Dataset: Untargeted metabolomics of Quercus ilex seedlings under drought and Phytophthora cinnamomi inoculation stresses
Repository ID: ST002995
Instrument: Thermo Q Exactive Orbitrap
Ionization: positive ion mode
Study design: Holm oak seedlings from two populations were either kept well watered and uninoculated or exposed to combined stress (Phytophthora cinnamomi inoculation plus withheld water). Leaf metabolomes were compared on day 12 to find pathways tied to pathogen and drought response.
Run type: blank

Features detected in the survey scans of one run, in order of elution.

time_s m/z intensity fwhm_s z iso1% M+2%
780 169.083 1.1e6 91 - - -
780 617.511 9.8e5 3 - - -
781 278.970 1.9e6 91 - - -
781 218.994 1.2e6 23 - - -
781 242.872 9.3e5 12 - - -
781 136.004 5.5e5 3 - - -
781 101.059 4.8e5 7 - - -
781 186.967 2.1e6 22 - - -
781 156.071 1.3e6 45 - - -
781 298.960 7.0e5 9 - - -
781 330.941 6.4e5 32 - - -
781 138.989 8.1e5 32 - - -
781 722.558 7.8e5 8 - - -
781 414.269 5.4e5 2 - - -
782 136.931 9.8e5 17 - - -
782 118.122 8.9e5 110 - - -
782 112.075 7.7e5 12 - - -
782 80.049 6.1e5 10 - - -
782 98.961 5.8e5 2 - - -
782 116.990 1.7e6 12 - - -
782 434.851 8.4e5 11 - - -
782 171.062 4.3e5 3 - - -
782 209.983 2.1e6 40 - - -
782 304.894 2.0e6 28 - - -
782 199.938 1.4e6 74 - - -
782 178.010 8.1e5 16 - - -
783 149.017 2.4e6 9 - - -
783 366.865 1.3e6 8 - - -
783 201.117 1.1e6 15 - - -
783 136.000 8.5e5 18 - - -
783 231.964 5.5e5 7 - - -
783 227.969 5.4e5 8 - - -
783 201.987 5.0e5 2 - - -
783 721.555 1.7e6 8 - - -
783 214.917 1.6e6 17 - - -
783 223.049 1.2e6 15 - - -
783 249.064 1.0e6 11 - - -
783 228.978 7.6e5 23 - - -
783 164.977 2.4e6 4 - - -
783 195.017 1.7e6 55 - - -
783 233.147 7.5e5 73 - - -
783 591.495 7.0e5 3 - - -
783 235.085 2.1e6 31 - - -
783 131.001 1.9e6 21 - - -
783 266.934 1.1e6 19 - - -
783 217.074 1.1e6 15 - - -
783 700.626 8.1e5 8 - - -
783 233.048 6.7e5 42 - - -
783 350.848 6.4e5 6 - - -
784 118.974 1.2e6 4 - - -
784 161.008 1.1e6 5 - - -
784 132.952 1.1e6 9 - - -
784 150.998 9.3e5 5 - - -
784 130.122 6.4e5 9 - - -
784 189.043 6.0e5 7 - - -
784 220.890 1.5e6 11 - - -
784 336.930 1.1e6 14 - - -
784 98.960 1.0e6 11 - - -
784 363.111 9.2e5 13 - - -
784 129.959 9.2e5 12 - - -
784 249.100 9.1e5 19 - - -
784 282.861 8.5e5 9 - - -
784 268.933 7.1e5 4 - - -
784 346.957 6.3e5 9 - - -
785 338.232 1.8e6 90 - - -
785 176.023 1.7e6 115 - - -
785 118.982 1.4e6 12 - - -
785 210.006 1.0e6 11 - - -
785 193.008 1.0e6 8 - - -
785 132.963 6.8e5 5 - - -
785 180.033 6.2e5 2 - - -
785 392.874 5.7e5 5 - - -
785 130.979 5.6e5 7 - - -
785 373.205 5.5e5 2 - - -
785 263.080 2.4e6 13 - - -
785 164.990 2.2e6 2 - - -
785 190.038 2.1e6 16 - - -
785 157.002 1.2e6 14 - - -
785 330.903 1.1e6 11 - - -
785 260.920 1.0e6 9 - - -
785 185.031 8.3e5 15 - - -
785 71.988 7.5e5 14 - - -
785 617.510 6.5e5 2 - - -
785 249.109 5.6e5 2 - - -
785 252.917 1.6e6 11 - - -
785 246.989 1.1e6 17 - - -
785 124.976 9.2e5 14 - - -
785 148.002 8.1e5 12 - - -
785 214.999 7.4e5 28 - - -
785 219.031 7.3e5 4 - - -
785 140.961 6.7e5 16 - - -
785 187.008 6.1e5 29 - - -
786 131.106 1.2e6 19 - - -
786 124.972 1.2e6 10 - - -
786 304.933 8.9e5 24 - - -
786 87.083 8.2e5 3 - - -
786 239.935 8.0e5 8 - - -
786 224.034 7.0e5 4 - - -
786 134.081 6.5e5 10 - - -
786 127.964 2.4e6 12 - - -
786 136.954 2.2e6 13 - - -
786 118.974 1.6e6 6 - - -
786 146.003 1.4e6 10 - - -
786 116.948 7.3e5 6 - - -
786 306.932 5.6e5 6 - - -
786 194.117 5.3e5 3 - - -
786 170.978 2.0e6 11 - - -
786 141.031 1.8e6 17 - - -
786 209.033 1.5e6 15 - - -
786 271.916 1.4e6 8 - - -
786 158.997 1.3e6 10 - - -
786 163.992 1.2e6 8 - - -
786 116.972 1.1e6 10 - - -
786 346.913 1.1e6 9 - - -
786 190.984 1.0e6 9 - - -
786 248.900 9.3e5 9 - - -
786 112.007 9.0e5 14 - - -
786 140.995 8.6e5 13 - - -
786 137.990 8.1e5 8 - - -
786 178.984 7.6e5 11 - - -
786 408.846 6.4e5 5 - - -
786 187.044 6.1e5 19 - - -
787 179.978 2.3e6 10 - - -
787 167.982 1.3e6 15 - - -
787 201.023 9.2e5 40 - - -
787 280.927 8.7e5 6 - - -
787 96.962 8.4e5 4 - - -
787 126.989 7.6e5 21 - - -
787 173.036 6.3e5 4 - - -
787 97.968 2.0e6 9 - - -
787 164.001 1.1e6 10 - - -
787 89.961 1.1e6 12 - - -
787 161.969 8.3e5 10 - - -
787 155.104 7.5e5 3 - - -
787 208.011 2.4e6 12 - - -
787 160.990 2.1e6 11 - - -
787 180.028 1.5e6 9 - - -
787 148.973 1.4e6 9 - - -
787 88.952 1.2e6 16 - - -
787 276.893 1.2e6 8 - - -
787 72.937 1.1e6 9 - - -
787 87.083 7.6e5 2 - - -
787 181.000 7.6e5 11 - - -
787 217.015 7.2e5 7 - - -
787 314.849 7.1e5 4 - - -
787 173.021 6.8e5 46 - - -
788 176.988 1.7e6 12 - - -
788 279.955 1.6e6 12 - - -
788 160.982 1.0e6 12 - - -
788 259.066 1.0e6 14 - - -
788 169.006 8.3e5 8 - - -
788 308.919 7.6e5 6 - - -
788 296.899 5.9e5 5 - - -
788 364.833 5.6e5 5 - - -
788 127.034 2.1e6 11 - - -
788 142.959 1.9e6 9 - - -
788 191.995 1.7e6 9 - - -
788 287.888 1.4e6 7 - - -
788 188.000 1.3e6 8 - - -
788 178.963 1.3e6 9 - - -
788 167.988 1.2e6 11 - - -
788 201.979 1.2e6 9 - - -
788 293.934 9.8e5 10 - - -
788 131.995 9.0e5 11 - - -
788 133.972 8.6e5 11 - - -
788 237.012 6.9e5 4 - - -
788 302.936 1.7e6 8 - - -
788 175.988 1.5e6 10 - - -
788 351.099 1.4e6 10 - - -
788 198.908 1.3e6 10 - - -
788 113.963 1.0e6 11 - - -
788 206.987 1.0e6 13 - - -
788 170.096 1.0e6 111 - - -
788 246.861 9.3e5 7 - - -
788 263.919 8.3e5 8 - - -
788 161.985 8.1e5 9 - - -
788 103.955 7.0e5 8 - - -
788 324.216 6.5e5 5 - - -
788 548.503 6.2e5 7 - - -
788 113.071 5.7e5 9 - - -
788 141.091 4.7e5 2 - - -
788 87.960 2.2e6 9 - - -
788 132.102 2.0e6 19 - - -
788 86.096 1.6e6 136 - - -
788 134.962 1.5e6 8 - - -
788 265.966 1.3e6 6 - - -
788 685.413 1.2e6 3 - - -
788 353.245 1.1e6 10 - - -
788 155.001 1.0e6 11 - - -
788 139.988 9.9e5 8 - - -
788 100.958 6.7e5 5 - - -
788 279.945 6.0e5 4 - - -
789 96.962 1.2e6 3 - - -
789 137.993 7.7e5 9 - - -
789 190.979 6.1e5 4 - - -
789 134.980 5.8e5 2 - - -
789 206.011 2.1e6 9 - - -
789 200.973 1.9e6 21 - - -
789 116.990 1.8e6 6 - - -
789 292.924 1.8e6 8 - - -
789 182.995 1.4e6 9 - - -
789 313.143 1.3e6 11 - - -
789 132.963 1.2e6 4 - - -
789 121.044 1.2e6 6 - - -
789 117.982 1.2e6 17 - - -
789 120.983 1.0e6 10 - - -
789 176.982 9.8e5 17 - - -
789 362.886 9.4e5 6 - - -
789 184.995 6.3e5 3 - - -
789 300.885 5.3e5 3 - - -
789 150.006 4.7e5 4 - - -
789 205.086 2.1e6 13 - - -
789 330.859 2.1e6 8 - - -
789 217.083 1.9e6 9 - - -
789 132.953 1.6e6 7 - - -
789 128.982 1.5e6 9 - - -
789 379.083 1.5e6 8 - - -
789 164.974 1.1e6 6 - - -
789 290.878 1.0e6 7 - - -
789 274.906 9.5e5 10 - - -
789 173.961 8.3e5 13 - - -
789 238.884 5.5e5 3 - - -
790 288.879 1.5e6 7 - - -
790 322.904 1.2e6 6 - - -
790 378.901 1.0e6 7 - - -
790 338.853 7.5e5 5 - - -
790 219.031 6.4e5 2 - - -
790 204.969 6.3e5 4 - - -
790 242.925 5.3e5 4 - - -
790 320.905 1.8e6 7 - - -
790 118.975 1.2e6 3 - - -
790 207.001 6.9e5 6 - - -
790 322.881 6.4e5 5 - - -
790 202.940 6.1e5 7 - - -
790 129.995 6.1e5 4 - - -
790 201.987 6.0e5 5 - - -
790 132.902 5.1e5 5 - - -
790 209.114 5.0e5 3 - - -
790 310.877 4.5e5 2 - - -
790 302.963 1.4e6 6 - - -
790 308.972 9.7e5 8 - - -
790 136.036 7.8e5 3 - - -
790 308.880 6.6e5 3 - - -
790 247.929 6.3e5 3 - - -
790 76.047 5.4e5 5 - - -
790 287.132 5.2e5 4 - - -
790 169.015 4.6e5 2 - - -
790 108.926 4.6e5 4 - - -
791 224.950 1.8e6 8 - - -
791 93.054 1.2e6 14 - - -
791 178.974 9.8e5 8 - - -
791 226.946 9.7e5 5 - - -
791 164.996 7.8e5 3 - - -
791 162.958 7.6e5 8 - - -
791 123.080 5.8e5 7 - - -
791 346.875 5.6e5 3 - - -
791 240.926 9.0e5 6 - - -
791 168.947 5.2e5 5 - - -
791 238.929 1.5e6 7 - - -
791 228.945 6.6e5 6 - - -
791 414.900 5.3e5 4 - - -
792 96.962 1.1e6 3 - - -
792 160.960 9.3e5 14 - - -
792 181.083 4.4e5 4 - - -
792 202.970 8.8e5 8 - - -
792 268.933 8.0e5 7 - - -
792 155.053 7.5e5 3 - - -
792 386.896 5.8e5 4 - - -
792 273.167 8.2e5 7 - - -
792 166.945 7.0e5 4 - - -
792 171.950 5.5e5 3 - - -
792 271.151 4.3e5 2 - - -
793 164.946 1.6e6 5 - - -
793 172.987 1.2e6 3 - - -
793 233.147 9.3e5 4 - - -
793 243.972 6.9e5 4 - - -
793 370.923 6.9e5 4 - - -
793 173.947 5.0e5 2 - - -
793 234.972 3.9e5 2 - - -
793 346.957 3.6e5 3 - - -
793 162.950 2.3e6 5 - - -
793 232.972 1.1e6 11 - - -
793 266.998 4.6e5 2 - - -
793 275.998 4.5e5 4 - - -
793 241.972 4.4e5 4 - - -
793 194.975 3.6e5 3 - - -
793 225.999 2.3e6 3 - - -
793 156.954 2.3e6 2 - - -
793 123.013 1.9e6 3 - - -
793 230.962 1.2e6 3 - - -
793 247.015 1.1e6 2 - - -
793 122.929 1.1e6 2 - - -
793 90.986 1.0e6 3 - - -
793 239.962 1.0e6 2 - - -
793 202.983 9.0e5 4 - - -
793 244.994 8.6e5 3 - - -
793 352.974 5.5e5 2 - - -
793 220.906 4.4e5 2 - - -
793 130.923 4.4e5 3 - - -
793 80.948 4.3e5 2 - - -
793 181.974 3.3e5 2 - - -
793 140.980 2.9e5 1 - - -
793 166.002 1.2e6 3 - - -
793 258.026 1.0e6 3 - - -
793 138.983 1.0e6 3 - - -
793 165.953 9.7e5 4 - - -
793 148.997 7.7e5 2 - - -
793 320.948 7.4e5 2 - - -
793 430.916 6.2e5 3 - - -
793 131.930 5.1e5 1 - - -
793 220.992 4.7e5 2 - - -
793 182.963 4.5e5 1 - - -
793 133.976 4.3e5 2 - - -
793 117.091 3.0e5 6 - - -
794 174.938 3.9e5 3 - - -
794 414.944 3.5e5 2 - - -
794 103.075 2.7e5 3 - - -
794 203.993 3.1e5 4 - - -
794 199.169 2.7e5 6 - - -
794 188.991 2.6e5 2 - - -
795 162.991 2.2e6 3 - - -
795 74.068 5.3e5 8 - - -
795 116.990 1.2e6 3 - - -
795 156.042 5.9e5 2 - - -
795 160.180 4.5e5 3 - - -
795 302.936 4.2e5 2 - - -
795 100.958 4.1e5 3 - - -
795 174.982 3.2e5 2 - - -
795 214.928 7.5e5 7 - - -
795 118.974 7.4e5 7 - - -
795 140.068 6.4e5 3 - - -
795 303.921 5.7e5 10 - - -
795 246.943 5.1e5 3 - - -
795 161.001 3.2e5 37 - - -
795 272.907 3.1e5 2 - - -
795 183.031 2.5e5 3 - - -
795 107.001 2.2e5 2 - - -
796 182.902 1.3e6 9 - - -
796 286.882 4.9e5 4 - - -
796 130.979 3.8e5 8 - - -
796 135.992 2.6e5 3 - - -
796 262.916 1.8e6 4 - - -
796 278.888 7.5e5 5 - - -
796 310.914 6.1e5 5 - - -
796 190.004 6.0e5 8 - - -
796 163.969 6.0e5 3 - - -
796 115.992 4.0e5 5 - - -
796 336.930 2.7e5 3 - - -
796 143.070 2.2e5 2 - - -
796 169.015 4.1e5 9 - - -
796 261.908 3.1e5 7 - - -
796 163.992 2.8e5 2 - - -
796 190.013 2.8e5 1 - - -
796 192.992 2.4e5 7 - - -
796 277.179 2.1e5 3 - - -
797 157.978 1.5e6 12 - - -
797 143.999 1.5e6 8 - - -
797 148.002 8.0e5 10 - - -
797 132.963 4.9e5 10 - - -
797 265.939 4.5e5 7 - - -
797 161.998 3.6e5 5 - - -
797 305.918 3.0e5 4 - - -
797 129.995 2.9e5 6 - - -
797 273.167 2.7e5 3 - - -
797 263.901 4.7e5 11 - - -
797 230.889 4.0e5 3 - - -
797 227.974 3.7e5 17 - - -
797 116.963 3.1e5 8 - - -
797 162.009 2.9e5 6 - - -
797 236.976 2.4e5 3 - - -
797 243.979 2.2e5 2 - - -
797 199.004 1.0e6 8 - - -
797 132.953 4.6e5 11 - - -
797 260.001 3.4e5 7 - - -
797 127.956 2.8e5 5 - - -
797 220.890 2.8e5 7 - - -
798 233.000 6.7e5 14 - - -
798 151.011 4.6e5 2 - - -
798 201.002 4.2e5 9 - - -
798 190.989 3.9e5 3 - - -
798 183.023 3.8e5 8 - - -
798 217.032 3.2e5 6 - - -
798 131.070 2.2e5 4 - - -
798 150.999 5.7e5 7 - - -
798 201.009 3.7e5 7 - - -
798 111.044 3.3e5 4 - - -
798 171.979 1.9e6 7 - - -
798 143.999 1.2e6 2 - - -
798 207.966 6.4e5 20 - - -
798 309.907 4.9e5 14 - - -
798 256.944 3.9e5 7 - - -
798 251.924 3.6e5 3 - - -
798 446.779 3.2e5 9 - - -
798 239.992 3.1e5 6 - - -
798 280.911 2.3e5 2 - - -
799 345.905 4.7e5 8 - - -
799 330.859 4.6e5 10 - - -
799 344.895 3.9e5 10 - - -
799 148.953 3.0e5 12 - - -
799 229.963 2.3e5 3 - - -
